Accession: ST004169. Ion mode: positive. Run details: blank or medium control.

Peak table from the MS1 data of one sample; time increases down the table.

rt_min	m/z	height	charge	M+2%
24.63	184.169	1.0e4	-	-
24.67	214.143	2.0e4	-	-
24.67	520.332	1.5e4	-	-
24.67	139.069	1.5e4	-	-
24.67	154.053	1.5e4	-	-
24.70	107.061	1.6e4	-	-
24.70	148.097	1.6e4	-	-
24.70	283.175	1.4e4	-	-
24.70	254.159	1.2e4	-	-
24.70	246.170	1.2e4	-	-
24.70	96.058	8.3e3	-	-
24.70	150.055	8.3e3	-	-
24.73	84.081	7.7e4	-	-
24.73	432.280	3.2e4	-	-
24.73	197.128	1.4e4	-	-
24.73	209.165	1.3e4	-	-
24.73	261.130	1.3e4	-	-
24.73	201.123	1.2e4	-	-
24.73	103.131	1.2e4	-	-
24.73	118.050	7.7e3	-	-
24.77	155.106	3.4e4	-	-
24.77	203.081	1.4e4	-	-
24.77	122.060	1.0e4	-	-
24.77	83.122	9.6e3	-	-
24.77	198.185	9.4e3	-	-
24.77	214.107	8.5e3	-	-
24.80	228.232	1.5e4	-	-
24.80	243.082	1.1e4	-	-
24.80	160.984	9.3e3	-	-
24.83	83.059	2.4e4	-	-
24.87	127.095	1.3e4	-	-
24.87	249.049	1.3e4	-	-
24.87	145.072	1.1e4	-	-
24.87	238.180	1.1e4	-	-
24.87	182.081	1.0e4	-	-
24.87	188.948	9.8e3	-	-
24.90	127.123	4.3e4	-	-
24.90	336.180	1.5e4	-	-
24.90	235.180	1.1e4	-	-
24.93	99.056	8.5e4	-	-
24.93	241.094	1.6e4	-	-
24.93	195.997	1.4e4	-	-
24.93	216.123	1.3e4	-	-
24.93	124.039	1.2e4	-	-
24.93	150.066	8.4e3	-	-
24.96	182.018	1.7e4	-	-
24.96	151.970	1.2e4	-	-
24.96	93.045	1.1e4	-	-
25.00	386.093	1.5e4	-	-
25.00	204.052	1.1e4	-	-
25.00	167.093	1.1e4	-	-
25.00	159.157	8.8e3	-	-
25.03	210.017	2.6e4	-	-
25.03	142.097	1.3e4	-	-
25.03	140.991	1.2e4	-	-
25.03	128.143	1.2e4	-	-
25.03	171.120	8.1e3	-	-
25.06	206.025	2.1e4	-	-
25.06	172.975	1.3e4	-	-
25.06	181.122	1.3e4	-	-
25.06	265.003	1.1e4	-	-
25.09	222.149	1.1e4	-	-
25.13	83.059	3.2e4	-	-
25.13	262.143	1.4e4	-	-
25.13	184.097	1.2e4	-	-
25.13	95.086	1.1e4	-	-
25.16	380.173	1.4e4	-	-
25.16	261.159	1.3e4	-	-
25.16	287.099	1.3e4	-	-
25.16	107.071	1.2e4	-	-
25.16	250.024	1.1e4	-	-
25.19	213.011	4.2e4	-	-
25.19	79.042	8.8e3	-	-
25.23	149.084	1.3e4	-	-
25.23	98.060	1.2e4	-	-
25.23	199.169	1.0e4	-	-
25.23	229.146	9.9e3	-	-
25.23	209.153	9.3e3	-	-
25.26	215.102	1.5e4	-	-
25.26	292.014	1.5e4	-	-
25.26	173.092	1.1e4	-	-
25.26	132.066	1.0e4	-	-
25.29	166.999	1.3e4	-	-
25.29	201.123	1.3e4	-	-
25.29	216.979	1.2e4	-	-
25.29	227.175	1.1e4	-	-
25.29	114.055	1.1e4	-	-
25.29	179.056	1.1e4	-	-
25.29	162.103	9.7e3	-	-
25.29	182.092	8.3e3	-	-
25.32	423.182	1.3e4	-	-
25.32	401.247	1.3e4	-	-
25.32	89.116	1.1e4	-	-
25.32	121.101	7.9e3	-	-
25.35	136.062	1.1e5	-	-
25.35	381.046	1.5e4	-	-
25.35	368.062	1.4e4	-	-
25.35	258.169	1.2e4	-	-
25.35	336.095	9.5e3	-	-
25.35	357.095	8.2e3	-	-
25.39	184.133	1.6e4	-	-
25.39	226.083	1.1e4	-	-
25.39	268.014	9.7e3	-	-
25.39	214.107	9.4e3	-	-
25.39	330.203	9.3e3	-	-
25.39	96.058	8.2e3	-	-
25.42	536.164	1.2e4	-	-
25.42	123.117	1.1e4	-	-
25.42	209.165	9.9e3	-	-
25.42	138.102	9.6e3	-	-
25.42	206.008	9.0e3	-	-
25.42	225.196	9.0e3	-	-
25.42	144.081	8.1e3	-	-
25.45	140.070	2.0e4	-	-
25.45	196.118	1.2e4	-	-
25.45	184.108	1.1e4	-	-
25.49	182.085	1.6e4	-	-
25.49	95.086	1.3e4	-	-
25.49	124.083	1.2e4	-	-
25.52	330.263	1.2e4	-	-
25.52	132.081	1.2e4	-	-
25.52	135.117	9.8e3	-	-
25.56	154.053	1.2e4	-	-
25.56	216.066	7.4e3	-	-
25.62	681.482	1.6e4	-	-
25.62	91.055	1.5e4	-	-
25.62	249.123	1.3e4	-	-
25.62	155.047	1.2e4	-	-
25.62	135.055	1.0e4	-	-
25.62	127.074	8.3e3	-	-
25.65	143.081	1.0e5	-	-
25.65	166.117	1.4e4	-	-
25.65	210.170	1.2e4	-	-
25.65	336.052	1.2e4	-	-
25.65	207.012	1.1e4	-	-
25.65	168.065	1.0e4	-	-
25.65	154.061	9.5e3	-	-
25.65	226.107	8.8e3	-	-
25.65	177.112	8.7e3	-	-
25.68	84.058	4.2e4	-	-
25.68	143.039	1.1e4	-	-
25.68	206.008	8.6e3	-	-
25.68	169.076	7.7e3	-	-
25.72	217.007	1.5e4	-	-
25.75	119.086	1.7e4	-	-
25.75	107.061	1.6e4	-	-
25.75	168.077	1.2e4	-	-
25.75	270.242	1.1e4	-	-
25.75	79.042	1.1e4	-	-
25.75	169.072	1.0e4	-	-
25.75	252.575	9.4e3	-	-
25.75	209.154	9.1e3	-	-
25.75	170.154	8.9e3	-	-
25.75	151.970	8.1e3	-	-
25.78	187.225	1.9e4	-	-
25.78	339.345	1.2e4	-	-
25.78	154.050	9.7e3	-	-
25.82	151.061	1.4e4	-	-
25.82	261.160	1.4e4	-	-
25.82	335.975	1.1e4	-	-
25.82	166.122	1.1e4	-	-
25.82	179.989	9.6e3	-	-
25.82	124.097	8.8e3	-	-
25.82	118.069	8.8e3	-	-
25.82	126.959	7.9e3	-	-
25.85	103.123	1.6e4	-	-
25.85	206.025	1.4e4	-	-
25.85	167.093	1.1e4	-	-
25.88	238.180	1.6e4	-	-
25.88	118.050	1.5e4	-	-
25.88	163.123	1.2e4	-	-
25.88	226.083	1.1e4	-	-
25.88	199.169	1.0e4	-	-
25.91	193.170	1.3e4	-	-
25.91	299.277	1.1e4	-	-
25.91	168.065	8.8e3	-	-
25.95	179.081	8.6e3	-	-
25.98	227.175	1.2e4	-	-
25.98	368.063	1.2e4	-	-
26.01	116.107	8.6e4	-	-
26.01	284.331	1.5e4	-	-
26.01	105.074	1.1e4	-	-
26.01	150.077	1.1e4	-	-
26.01	144.085	1.0e4	-	-
26.05	150.066	1.1e4	-	-
26.05	170.129	1.1e4	-	-
26.05	143.981	8.3e3	-	-
26.08	365.206	1.9e4	-	-
26.08	198.112	1.4e4	-	-
26.08	262.143	1.4e4	-	-
26.08	120.066	1.2e4	-	-
26.08	214.107	1.1e4	-	-
26.11	216.123	1.4e4	-	-
26.11	141.091	1.3e4	-	-
26.11	174.185	1.2e4	-	-
26.11	184.108	1.2e4	-	-
26.11	339.300	1.1e4	-	-
26.11	268.014	9.1e3	-	-
26.15	99.056	1.1e5	-	-
26.15	261.159	1.2e4	-	-
26.15	257.267	1.1e4	-	-
26.15	207.012	1.0e4	-	-
26.15	335.976	7.8e3	-	-
26.18	127.087	8.3e4	-	-
26.18	120.081	1.4e4	-	-
26.18	126.078	1.4e4	-	-
26.18	89.116	1.1e4	-	-
26.18	184.097	1.1e4	-	-
26.18	222.112	1.1e4	-	-
26.18	114.055	1.0e4	-	-
26.18	93.045	8.1e3	-	-
26.21	128.143	1.6e4	-	-
26.21	137.065	1.2e4	-	-
26.21	142.050	9.6e3	-	-
26.21	243.082	8.7e3	-	-
26.24	182.022	1.1e4	-	-
26.24	215.094	1.0e4	-	-
26.24	336.094	1.0e4	-	-
26.24	125.096	8.5e3	-	-
26.24	211.107	8.1e3	-	-
26.24	143.039	7.9e3	-	-
26.28	158.190	3.4e4	-	-
26.28	133.076	1.3e4	-	-
26.28	139.075	1.2e4	-	-
26.28	130.074	1.2e4	-	-
26.28	155.154	1.1e4	-	-
26.28	330.203	9.6e3	-	-
26.28	226.107	9.3e3	-	-
26.28	119.060	8.5e3	-	-
26.28	140.034	7.7e3	-	-
26.31	87.056	1.1e5	-	-
26.31	283.175	1.4e4	-	-
26.31	261.130	1.4e4	-	-
26.31	158.096	1.1e4	-	-
26.31	250.051	9.8e3	-	-
26.31	128.090	8.6e3	-	-
26.35	186.221	1.0e5	-	-
26.35	139.061	2.1e4	-	-
26.35	182.117	1.6e4	-	-
26.35	173.080	1.5e4	-	-
26.35	170.092	1.2e4	-	-
26.35	96.058	8.4e3	-	-
26.38	147.055	1.3e4	-	-
26.38	536.164	9.6e3	-	-
26.41	386.093	1.6e4	-	-
26.41	198.994	1.2e4	-	-
26.41	198.185	9.2e3	-	-
26.41	188.948	8.2e3	-	-
26.44	244.133	1.5e4	-	-
26.44	216.979	1.1e4	-	-
26.48	142.097	1.4e4	-	-
26.48	169.076	1.1e4	-	-
26.48	143.981	1.0e4	-	-
26.48	226.083	9.4e3	-	-
26.48	245.113	8.7e3	-	-
26.51	249.123	1.1e4	-	-
26.51	142.050	1.0e4	-	-
26.51	149.082	7.6e3	-	-
26.54	104.107	1.0e5	-	-
26.54	286.237	1.1e4	-	-
26.54	130.162	1.1e4	-	-
26.54	221.086	9.6e3	-	-
26.54	83.122	8.8e3	-	-
26.58	182.085	1.4e4	-	-
26.58	105.074	1.1e4	-	-
26.58	103.131	1.0e4	-	-
26.61	164.107	1.3e4	-	-
26.61	119.060	1.1e4	-	-
26.61	114.094	1.1e4	-	-
26.64	84.058	4.2e4	-	-
26.64	292.014	1.0e4	-	-
26.64	144.077	9.9e3	-	-
26.64	180.044	9.9e3	-	-
26.64	266.232	9.9e3	-	-
26.64	311.196	9.7e3	-	-
26.64	180.113	9.3e3	-	-
26.68	179.056	1.3e4	-	-
26.68	261.130	1.1e4	-	-
26.68	93.045	9.7e3	-	-
26.68	98.060	9.2e3	-	-
26.68	709.514	9.2e3	-	-
26.68	132.065	8.0e3	-	-
26.71	83.063	3.1e4	-	-
26.71	118.091	1.9e4	-	-
26.71	145.072	1.2e4	-	-
26.71	230.248	1.1e4	-	-
26.71	211.108	9.0e3	-	-
26.75	197.128	1.4e4	-	-
26.75	172.975	1.1e4	-	-
26.75	403.100	9.9e3	-	-
26.75	137.046	9.2e3	-	-
26.75	190.097	7.7e3	-	-
26.78	152.100	1.3e4	-	-
26.78	179.126	1.2e4	-	-
26.78	124.083	1.2e4	-	-
26.81	84.058	4.2e4	-	-
26.81	215.094	1.5e4	-	-
26.81	203.081	1.2e4	-	-
26.81	156.040	9.9e3	-	-
26.81	207.012	7.9e3	-	-
26.84	144.085	7.4e3	-	-
26.87	140.070	1.9e4	-	-
26.87	180.138	1.4e4	-	-
26.87	122.060	1.3e4	-	-
26.87	244.133	1.2e4	-	-
26.87	182.081	1.1e4	-	-
26.87	124.964	9.5e3	-	-
26.87	336.095	8.3e3	-	-
26.91	241.094	1.4e4	-	-
26.91	336.180	1.3e4	-	-
26.91	179.118	1.2e4	-	-
26.91	112.089	1.1e4	-	-
26.91	166.123	8.1e3	-	-
26.94	173.092	1.5e4	-	-
26.94	610.183	9.4e3	-	-
26.94	125.096	9.1e3	-	-
26.97	154.072	1.2e4	-	-
26.97	221.165	9.9e3	-	-
27.01	184.097	1.0e4	-	-
27.01	132.066	9.7e3	-	-
27.01	170.081	9.3e3	-	-
27.01	271.166	9.2e3	-	-
27.01	190.097	8.9e3	-	-
27.04	663.452	1.6e4	-	-
27.04	182.092	1.2e4	-	-
27.04	119.085	1.2e4	-	-
27.04	159.157	1.1e4	-	-
27.08	313.079	1.4e4	-	-
27.08	184.108	1.3e4	-	-
27.08	216.979	1.1e4	-	-
27.08	132.081	1.0e4	-	-
27.11	238.118	1.4e4	-	-
27.11	206.025	1.0e4	-	-
27.11	210.149	9.6e3	-	-
27.14	107.061	1.6e4	-	-
27.14	89.116	9.8e3	-	-
27.14	152.100	8.5e3	-	-
27.18	119.086	1.5e4	-	-
27.18	198.079	9.3e3	-	-
27.21	284.331	1.4e4	-	-
27.21	258.169	1.3e4	-	-
27.21	179.118	1.2e4	-	-
27.21	202.144	1.1e4	-	-
27.21	172.083	8.7e3	-	-
27.24	194.129	1.6e4	-	-
27.24	180.044	1.0e4	-	-
27.27	197.128	1.4e4	-	-
27.27	124.097	1.0e4	-	-
27.27	140.118	1.0e4	-	-
27.30	242.284	1.3e4	-	-
27.30	126.078	1.1e4	-	-
27.30	403.100	1.0e4	-	-
27.34	179.126	1.6e4	-	-
27.34	448.210	8.1e3	-	-
27.34	709.515	8.0e3	-	-
27.37	118.082	2.2e4	-	-
27.37	212.084	1.9e4	-	-
27.37	173.080	1.5e4	-	-
27.37	154.061	1.4e4	-	-
27.37	169.072	1.2e4	-	-
27.37	340.165	9.9e3	-	-
27.41	118.083	1.4e4	-	-
27.41	166.966	1.2e4	-	-
27.41	135.055	1.1e4	-	-
27.41	226.083	1.0e4	-	-
27.41	140.045	1.0e4	-	-
27.41	211.180	8.2e3	-	-
27.44	144.077	1.3e4	-	-
27.44	198.185	1.3e4	-	-
27.44	201.123	1.3e4	-	-
27.44	125.096	1.1e4	-	-
27.44	257.266	1.0e4	-	-
27.47	83.063	2.3e4	-	-
27.47	313.078	1.2e4	-	-
27.47	123.117	1.2e4	-	-
27.47	216.979	1.0e4	-	-
27.51	99.056	1.2e5	-	-
27.51	140.070	1.9e4	-	-
27.51	283.175	1.3e4	-	-
27.51	89.060	1.2e4	-	-
27.51	180.138	1.2e4	-	-
27.51	150.066	1.2e4	-	-
27.51	180.113	9.0e3	-	-
27.54	130.154	1.7e4	-	-
27.54	208.108	1.1e4	-	-
27.54	269.211	1.0e4	-	-
27.54	139.075	1.0e4	-	-
27.54	336.052	1.0e4	-	-
27.54	209.128	1.0e4	-	-
27.54	221.165	9.2e3	-	-
27.54	243.149	9.2e3	-	-
27.57	182.018	1.4e4	-	-
27.57	368.063	1.2e4	-	-
27.57	107.071	9.9e3	-	-
27.57	182.154	8.9e3	-	-
27.61	212.106	1.8e4	-	-
27.61	150.077	1.3e4	-	-
27.61	131.056	1.1e4	-	-
27.61	266.232	7.0e3	-	-
27.64	359.135	2.0e4	-	-
